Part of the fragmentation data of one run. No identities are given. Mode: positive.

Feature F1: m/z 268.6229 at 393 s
127.150 741
131.057 838
158.812 822
158.975 758
161.090 999
169.091 999
178.995 902
183.009 758
187.031 870
239.096 951
243.874 774
245.134 806
261.135 902
263.084 774

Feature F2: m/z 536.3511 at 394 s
176.069 69
237.109 83
278.099 62
280.152 204
335.173 56
420.199 999
421.200 380
422.204 58
518.313 51

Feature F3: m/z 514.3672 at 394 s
115.073 143
154.088 192
180.070 147
208.095 140
256.153 291
258.170 493
340.176 124
352.215 150
380.207 443
381.207 257
480.328 999
481.333 330
496.324 833
497.329 639

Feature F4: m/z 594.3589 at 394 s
176.065 156
237.109 94
241.100 143
256.117 94
295.117 252
336.139 139
338.155 438
352.171 104
354.182 109
478.202 999
479.210 325
562.304 94
576.306 123
592.343 921

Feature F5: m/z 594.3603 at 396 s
210.043 100
241.107 142
288.922 100
309.132 131
338.158 175
343.230 104
352.172 240
365.027 106
422.179 246
430.662 113
478.203 999
479.209 402
480.211 194
592.342 632

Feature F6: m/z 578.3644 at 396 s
176.069 221
241.103 301
295.116 368
307.142 192
338.153 522
350.160 999
351.158 355
368.163 179
422.184 246
466.253 202
560.322 259
575.415 221
576.313 548
576.421 189

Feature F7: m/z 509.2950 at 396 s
136.110 113
154.021 65
164.104 156
182.116 71
192.102 266
369.662 70
434.247 65
449.306 67
466.242 104
480.336 67
481.231 65
506.253 999
507.262 719
507.326 143

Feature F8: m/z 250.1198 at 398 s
138.020 253
149.058 258
154.015 378
157.029 239
169.005 235
191.089 267
195.041 359
199.249 295
206.040 253
208.115 999
213.053 566
217.110 249
220.064 249
229.128 253

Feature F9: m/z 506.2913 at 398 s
142.086 100
164.077 71
192.102 65
334.148 78
363.258 69
372.251 360
373.257 74
398.264 86
404.278 209
405.279 85
406.292 67
466.249 80
504.247 992
504.329 999

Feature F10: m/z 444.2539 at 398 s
121.067 480
140.046 421
148.076 402
154.083 489
161.133 431
184.052 421
213.774 402
300.082 529
329.880 431
345.218 450
404.076 470
404.275 999
405.285 411
408.291 421

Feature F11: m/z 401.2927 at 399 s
138.050 78
164.031 103
180.099 817
181.102 59
189.168 52
194.076 57
236.124 63
288.188 49
344.219 999
345.223 67
360.200 53
362.229 359
371.744 65
382.262 51

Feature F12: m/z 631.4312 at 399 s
135.077 78
180.097 128
250.104 271
263.074 80
277.754 77
284.091 87
344.220 247
345.232 123
365.282 78
404.276 999
405.279 186
410.244 88
516.311 85
603.332 82

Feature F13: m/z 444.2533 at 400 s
187.032 474
264.100 410
326.254 341
365.140 393
375.257 422
376.216 387
404.280 981
407.233 352
408.254 999
409.230 439
410.221 514
439.238 537
441.270 346
442.252 572

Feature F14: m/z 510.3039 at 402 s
143.105 67
159.116 63
192.100 63
199.940 65
210.115 65
296.182 65
368.194 62
426.792 80
480.332 87
496.322 107
507.260 306
507.337 102
508.274 999
508.598 76

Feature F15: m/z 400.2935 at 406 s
142.083 626
164.107 638
174.027 903
180.098 999
209.147 590
223.172 662
225.094 710
236.126 879
242.149 626
283.287 770
286.303 626
321.241 602
343.762 638
350.987 578

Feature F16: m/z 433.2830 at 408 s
158.967 598
176.070 335
179.067 355
207.088 335
226.950 874
232.929 388
281.120 539
317.222 329
319.102 335
363.147 335
388.227 375
427.800 355
431.194 335
431.280 999

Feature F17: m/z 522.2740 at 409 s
147.123 89
170.857 92
199.097 97
223.097 137
250.106 138
297.241 124
350.158 138
352.163 92
383.147 92
406.210 87
503.334 89
508.324 124
520.240 999
520.326 682

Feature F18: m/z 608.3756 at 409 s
187.072 129
250.120 145
255.123 276
309.127 190
310.130 176
345.076 129
352.174 240
382.273 590
383.284 169
436.186 127
492.219 999
493.222 314
605.422 129
606.422 158

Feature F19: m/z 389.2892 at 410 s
95.087 788
164.074 876
166.081 999
180.107 859
189.072 946
197.021 841
222.110 911
234.094 823
249.111 806
263.168 823
289.314 859
343.182 823
350.901 859
365.841 911

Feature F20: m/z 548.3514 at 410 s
154.083 402
194.079 794
246.101 402
264.124 402
275.159 402
286.969 437
288.928 428
308.143 821
309.150 410
402.146 419
410.247 473
418.752 410
432.853 517
476.297 999

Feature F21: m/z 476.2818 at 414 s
171.042 182
195.179 160
245.193 149
250.104 999
278.213 239
319.199 136
395.298 138
402.205 141
404.267 141
418.261 182
429.213 149
449.657 193
473.344 280
473.405 190

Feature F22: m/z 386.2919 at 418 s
100.082 728
111.071 677
132.087 830
140.067 711
165.070 694
208.175 677
233.087 762
245.128 898
251.099 694
272.163 677
301.041 762
344.717 779
357.665 999
371.289 779

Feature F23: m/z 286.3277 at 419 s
63.018 225
130.852 240
139.141 220
142.081 195
144.107 245
145.021 230
157.988 250
174.992 200
197.102 190
226.035 210
241.131 310
257.222 245
279.887 250
284.330 999

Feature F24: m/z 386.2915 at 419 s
139.138 642
154.867 799
165.093 699
214.910 728
227.130 956
232.926 685
250.104 614
305.891 656
311.292 771
325.326 614
356.905 642
369.127 699
384.227 799
384.366 999

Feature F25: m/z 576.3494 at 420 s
165.123 468
218.914 352
241.106 514
250.104 895
279.158 520
305.163 358
336.160 335
338.156 999
339.159 416
350.178 341
417.352 358
422.178 329
427.220 450
574.353 462

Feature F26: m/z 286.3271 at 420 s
108.076 439
139.124 439
141.053 364
141.162 429
170.080 411
173.125 458
174.132 420
197.027 336
219.176 355
240.909 411
258.222 429
283.923 429
284.291 635
284.330 999

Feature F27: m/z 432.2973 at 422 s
102.045 274
114.053 262
142.085 341
158.925 256
227.174 286
321.247 280
332.153 256
350.272 341
372.253 999
373.252 280
392.108 371
399.436 274
414.227 286
429.378 305

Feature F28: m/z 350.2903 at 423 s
109.102 180
119.091 114
142.086 999
143.067 116
144.103 332
180.187 151
207.172 169
235.882 110
250.105 209
276.246 114
286.127 151
315.265 136
327.725 110
348.284 160

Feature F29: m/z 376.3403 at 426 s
172.103 618
184.130 736
201.129 788
223.121 999
223.169 710
227.086 631
255.120 657
257.181 670
296.075 710
306.190 881
312.100 618
326.034 683
327.087 631
348.169 670

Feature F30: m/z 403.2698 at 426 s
162.026 644
213.158 999
226.019 822
233.081 709
234.088 692
238.109 692
264.163 789
311.306 838
317.296 854
328.218 660
367.251 677
382.205 692
383.256 709
401.265 870

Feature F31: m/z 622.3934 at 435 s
250.107 225
324.140 215
350.267 450
393.170 222
422.211 225
452.170 513
460.225 271
464.195 405
465.187 340
506.234 999
507.243 307
619.349 274
619.429 330
620.430 238

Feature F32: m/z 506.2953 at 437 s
109.061 381
138.086 445
164.109 489
192.103 884
240.165 381
280.144 388
288.915 510
392.313 999
393.192 395
398.272 568
426.269 611
481.407 431
503.280 618
504.332 776

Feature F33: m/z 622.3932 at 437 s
158.076 181
176.067 171
281.110 175
323.147 264
350.268 396
366.182 191
421.198 168
464.193 373
465.177 188
506.232 999
507.239 399
581.333 181
620.340 241
620.446 247

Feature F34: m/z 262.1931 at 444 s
95.046 803
132.089 856
147.118 874
164.985 821
187.069 999
202.036 803
222.074 785
231.177 892
236.919 928
240.001 767
244.154 713
246.232 945
248.115 856
251.140 767

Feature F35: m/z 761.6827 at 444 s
226.943 63
262.013 49
262.177 700
263.184 131
273.231 49
351.266 46
389.266 81
390.259 52
391.279 63
392.312 999
393.314 348
559.325 45
642.276 53
672.788 47

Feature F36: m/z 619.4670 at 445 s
151.094 65
170.073 60
214.156 55
250.104 999
251.106 90
252.982 60
262.178 519
263.184 134
290.215 57
388.244 58
392.314 542
393.315 164
482.231 57
617.378 56

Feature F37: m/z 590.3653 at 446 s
176.067 435
226.956 461
255.115 470
306.205 632
309.135 666
352.174 734
353.167 623
376.212 452
392.306 999
432.290 521
436.197 581
569.340 512
587.346 461
588.319 452

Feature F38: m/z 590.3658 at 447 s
203.760 395
226.949 582
255.124 726
288.935 525
305.115 410
309.132 690
350.156 748
352.166 999
392.303 590
395.247 424
436.192 977
437.191 453
441.239 633
553.352 575

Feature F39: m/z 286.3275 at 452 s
102.081 478
152.047 521
210.124 669
211.204 638
219.911 468
220.935 648
223.184 563
233.103 414
247.233 468
267.165 850
272.817 553
276.233 531
284.196 457
284.293 999

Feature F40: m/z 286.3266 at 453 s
130.959 480
158.895 565
174.127 462
198.079 462
237.210 471
238.124 480
244.206 490
254.133 462
255.144 565
267.158 999
270.226 537
284.097 443
284.299 989
284.329 584

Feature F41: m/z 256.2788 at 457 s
116.115 821
125.098 963
134.066 731
154.974 731
158.116 767
161.138 874
168.863 749
172.176 910
176.116 803
189.163 910
208.184 838
213.888 803
222.139 999
254.076 714

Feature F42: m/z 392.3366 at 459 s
165.116 137
180.128 129
211.059 132
221.175 185
222.176 137
236.172 135
261.165 166
262.178 975
264.187 132
325.271 164
374.307 402
378.295 217
389.244 127
390.260 999

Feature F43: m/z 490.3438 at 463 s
115.111 348
176.066 477
250.103 664
263.122 406
264.182 355
266.136 574
278.162 380
288.925 554
290.106 387
306.202 999
325.204 348
390.272 593
488.262 458
488.366 496

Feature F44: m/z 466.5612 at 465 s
97.071 90
128.956 71
136.075 71
137.138 76
152.115 76
190.168 84
242.138 79
242.282 112
266.065 72
270.318 80
276.223 74
450.320 999
451.319 263
452.658 87

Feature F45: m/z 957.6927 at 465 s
226.958 78
262.961 72
306.172 107
384.441 85
390.269 69
424.907 81
490.312 999
490.385 104
491.313 359
492.328 103
525.271 69
670.714 67
714.865 72
955.626 75

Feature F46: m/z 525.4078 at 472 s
121.841 289
123.043 294
153.013 254
155.029 254
155.147 260
156.147 266
215.033 271
323.230 289
353.229 283
371.228 329
416.246 260
508.319 329
522.596 999
523.599 571

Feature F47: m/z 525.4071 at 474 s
155.031 277
170.054 197
293.208 163
311.185 144
323.217 163
383.238 135
384.242 197
395.240 999
396.246 256
397.107 132
507.363 260
508.372 153
522.601 511
523.598 597

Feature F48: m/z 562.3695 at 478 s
176.068 557
241.104 739
242.102 97
262.176 96
288.921 173
295.116 95
333.235 82
338.156 999
339.158 351
340.157 101
344.219 96
394.182 88
559.325 84
560.322 131

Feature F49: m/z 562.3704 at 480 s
176.025 48
176.067 313
177.071 55
241.104 487
242.109 116
250.104 56
269.097 60
295.114 60
338.158 999
339.157 235
394.180 90
424.903 53
559.510 47
560.321 76

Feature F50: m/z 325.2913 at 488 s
117.032 953
138.097 891
153.170 676
186.103 799
211.064 722
219.031 707
242.216 799
245.090 768
282.904 999
283.138 722
284.301 691
292.170 753
303.184 738
323.218 738

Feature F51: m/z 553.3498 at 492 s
79.881 319
103.028 313
172.061 325
199.900 337
235.130 278
250.102 999
253.089 295
306.128 650
368.895 301
372.267 290
391.859 331
431.270 443
458.050 313
529.332 313

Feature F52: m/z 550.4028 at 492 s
164.061 356
187.060 403
220.093 364
221.101 426
234.048 356
250.107 728
296.078 380
306.128 999
306.186 380
307.148 364
319.106 364
431.277 387
509.975 356
548.359 496

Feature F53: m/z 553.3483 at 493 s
115.958 721
128.956 705
149.058 901
158.038 770
216.928 835
231.069 835
275.086 721
286.180 770
290.102 721
292.099 819
306.130 819
431.272 999
441.185 868
539.791 819

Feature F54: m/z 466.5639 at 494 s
143.083 485
172.116 485
226.948 456
242.285 504
251.112 495
314.890 504
328.164 504
350.276 795
403.954 514
410.295 466
460.166 698
463.390 504
464.243 795
464.347 999

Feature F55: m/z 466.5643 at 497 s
135.058 296
135.102 364
142.083 277
155.970 271
187.085 271
253.111 999
292.075 308
343.339 277
352.291 358
352.841 302
392.375 376
428.733 333
432.400 296
455.702 413

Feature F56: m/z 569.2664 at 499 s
158.967 466
226.953 607
250.104 999
251.113 387
251.139 230
271.172 262
317.150 277
350.105 272
362.927 345
385.264 230
404.225 251
504.329 382
520.223 262
523.009 319

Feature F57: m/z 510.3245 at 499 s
132.984 527
142.087 999
226.950 666
228.052 777
261.120 652
292.190 500
341.166 555
395.146 555
396.061 541
399.160 582
428.193 582
473.083 500
474.807 777
508.250 596

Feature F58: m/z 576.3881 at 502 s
214.918 252
250.005 303
250.112 393
250.153 252
255.117 674
256.128 281
344.217 303
352.173 954
353.185 337
360.218 303
371.153 292
515.413 252
540.853 320
574.333 999

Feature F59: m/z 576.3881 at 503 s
176.069 199
250.102 88
255.119 460
256.121 78
309.131 86
344.214 99
351.161 68
352.171 999
353.178 167
430.899 92
557.338 80
565.533 75
573.511 87
574.333 198

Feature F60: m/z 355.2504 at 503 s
117.957 735
135.002 829
170.856 811
186.943 660
228.976 716
235.166 697
250.078 905
251.306 660
267.214 999
288.928 735
313.292 697
314.215 867
331.308 603
353.275 716

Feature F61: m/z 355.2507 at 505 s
100.080 628
133.101 657
196.105 599
231.116 642
233.135 685
238.904 671
265.250 842
288.923 785
295.280 671
300.297 642
325.242 657
329.181 742
331.302 999
353.270 871

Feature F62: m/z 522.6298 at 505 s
142.080 821
221.231 865
250.106 910
288.917 888
304.082 910
350.158 999
373.250 954
473.364 799
473.767 888
479.179 910
519.325 977
519.360 977
520.409 865
520.573 954

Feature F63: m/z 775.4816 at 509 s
399.211 999
400.214 195
401.208 138
402.210 51

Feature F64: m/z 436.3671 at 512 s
144.089 133
205.122 161
213.119 127
214.178 188
243.220 133
270.238 999
270.282 158
309.138 127
339.298 130
347.181 149
380.342 147
392.181 147
405.174 144
421.389 141

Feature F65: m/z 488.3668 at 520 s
99.009 328
151.146 320
167.084 375
192.093 304
221.097 375
222.108 328
278.133 312
390.263 999
443.162 367
453.210 344
453.307 390
470.803 328
484.231 336
485.270 375

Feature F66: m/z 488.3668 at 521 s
144.096 379
183.109 371
220.089 347
222.113 468
340.240 363
374.265 717
376.280 403
390.264 999
391.268 451
397.161 419
406.187 355
407.986 387
449.789 387
480.101 419

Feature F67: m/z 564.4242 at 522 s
166.086 148
221.100 102
222.112 133
223.137 69
253.094 117
306.131 999
307.131 315
315.252 72
321.152 73
330.846 71
404.244 120
465.274 75
562.369 106
562.457 73

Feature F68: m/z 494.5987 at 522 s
147.047 590
216.923 639
226.950 573
235.174 852
236.088 590
251.164 671
288.915 622
399.226 999
452.240 622
453.317 639
459.301 688
481.467 590
491.347 704
492.560 753

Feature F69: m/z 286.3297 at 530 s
144.109 65
145.939 55
146.095 57
198.952 55
204.162 83
216.923 58
220.937 68
231.175 61
258.220 79
261.155 64
268.297 59
284.151 111
284.249 61
284.294 999

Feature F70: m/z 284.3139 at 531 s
102.091 636
113.133 636
142.078 610
151.075 649
168.185 571
188.150 765
192.827 649
204.168 999
209.189 558
215.207 714
222.169 675
230.198 752
240.176 584
282.288 688

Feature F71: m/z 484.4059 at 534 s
166.183 155
234.146 999
235.149 237
250.105 133
287.022 172
302.214 129
345.843 151
374.267 144
430.295 194
452.800 129
455.128 187
463.140 147
481.561 129
482.298 165

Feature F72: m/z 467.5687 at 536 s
149.098 540
180.106 594
243.285 486
265.963 661
278.080 513
338.151 540
350.269 999
350.299 634
351.283 607
413.261 513
427.238 500
432.184 540
446.392 567
451.145 526

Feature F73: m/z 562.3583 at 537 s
95.090 57
97.092 72
158.965 55
288.917 79
288.950 62
294.945 55
306.203 999
307.210 166
308.210 71
346.232 61
426.259 190
427.260 129
554.325 66
559.384 176

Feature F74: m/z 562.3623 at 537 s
278.205 47
306.204 999
307.208 269
362.923 43
410.230 41
426.259 154
427.265 85
430.915 40
460.220 43
461.229 58
560.316 74

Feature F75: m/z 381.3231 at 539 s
124.115 671
144.101 985
213.046 671
221.156 771
234.233 771
245.164 656
253.884 642
293.136 728
313.200 999
318.728 842
331.232 742
336.167 671
369.291 642
379.174 828

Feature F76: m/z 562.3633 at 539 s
158.964 68
226.945 78
279.195 59
288.918 62
306.203 999
307.208 234
362.925 91
426.259 145
430.915 71
460.223 87
461.231 154
463.225 54
559.382 71
559.423 72

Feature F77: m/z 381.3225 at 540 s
97.135 253
107.967 270
109.100 999
145.944 276
175.157 259
279.053 265
281.856 282
290.206 253
303.173 288
327.182 294
352.211 294
355.352 259
365.355 441
372.334 294

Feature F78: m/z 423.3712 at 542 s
195.169 602
220.937 725
226.944 602
250.103 630
299.263 616
331.212 602
385.450 657
386.270 999
387.263 835
406.488 602
411.252 657
411.793 712
421.048 643
421.229 643

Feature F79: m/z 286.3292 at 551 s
112.124 530
123.120 438
143.071 377
144.106 724
149.132 560
170.074 560
195.031 418
209.166 510
213.880 438
220.935 999
222.172 398
254.191 398
259.973 398
284.292 724

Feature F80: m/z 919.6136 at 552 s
226.949 892
378.825 820
452.291 731
465.245 981
476.264 820
525.176 749
533.252 749
545.485 820
634.893 856
652.070 999
668.372 731
789.985 767
790.997 892
917.476 856

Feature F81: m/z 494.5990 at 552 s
113.061 276
226.952 850
243.300 298
272.109 287
288.919 999
381.293 447
405.241 270
431.381 265
451.390 287
462.818 259
470.954 370
479.430 287
492.397 359
492.547 353

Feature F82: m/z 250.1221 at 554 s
64.966 630
98.922 630
121.110 630
125.024 738
142.063 630
148.021 646
190.002 753
213.153 692
216.191 753
223.149 707
223.182 999
232.081 677
239.159 722
248.158 769

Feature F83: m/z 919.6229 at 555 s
200.956 504
226.951 999
288.922 485
308.158 514
389.202 504
467.522 435
502.223 455
559.236 544
605.249 524
609.767 603
675.206 455
682.111 455
790.285 445
902.621 663

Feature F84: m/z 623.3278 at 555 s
475.211 122
476.216 122
503.245 111
508.282 146
535.269 106
545.255 999
546.257 341
547.266 162
573.246 465
574.255 156
591.260 114
605.274 510
606.279 281
607.274 130

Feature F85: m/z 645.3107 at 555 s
84.031 626
158.962 530
195.136 542
243.947 566
443.233 506
469.336 590
508.204 518
537.225 638
569.187 602
571.225 999
586.241 854
599.214 542
618.274 518
629.283 518

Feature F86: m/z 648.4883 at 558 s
311.199 439
357.265 472
362.927 999
367.112 549
405.282 494
442.874 790
537.263 439
555.164 582
618.418 505
644.557 505
645.264 768
645.760 461
646.272 538
646.878 472

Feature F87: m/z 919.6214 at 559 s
201.165 770
216.930 852
242.929 819
306.896 770
382.831 802
425.890 786
453.893 802
489.242 999
581.239 819
640.234 770
641.282 802
676.198 868
789.995 819
790.970 852

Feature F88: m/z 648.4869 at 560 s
158.961 518
162.010 481
226.950 999
237.918 463
275.201 481
292.193 453
444.867 453
493.808 481
545.036 583
545.942 453
604.027 472
606.353 500
645.265 851
646.264 509

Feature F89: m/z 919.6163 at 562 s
158.965 719
217.197 551
226.949 999
306.889 448
430.905 616
503.247 439
520.236 738
583.929 467
639.248 504
640.247 635
646.838 476
841.530 439
901.570 439
917.087 504

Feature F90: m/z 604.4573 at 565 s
158.962 725
207.262 709
222.054 741
226.951 741
229.032 725
253.171 677
255.142 758
397.348 999
425.196 709
449.832 886
495.370 693
507.088 693
602.414 741
602.493 838

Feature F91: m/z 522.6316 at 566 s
115.113 649
184.892 610
207.130 622
226.960 713
235.099 610
259.175 688
271.312 999
283.097 739
283.238 649
318.139 688
320.861 779
327.810 622
425.894 701
470.571 675

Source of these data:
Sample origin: Cyanobacteria
Acquired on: maXis
Preparation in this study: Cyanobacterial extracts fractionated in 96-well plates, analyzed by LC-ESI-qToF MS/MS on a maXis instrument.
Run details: method: LC-ESI-qToF MS/MS, maXis
Dataset: Cyanobacteria
Accession: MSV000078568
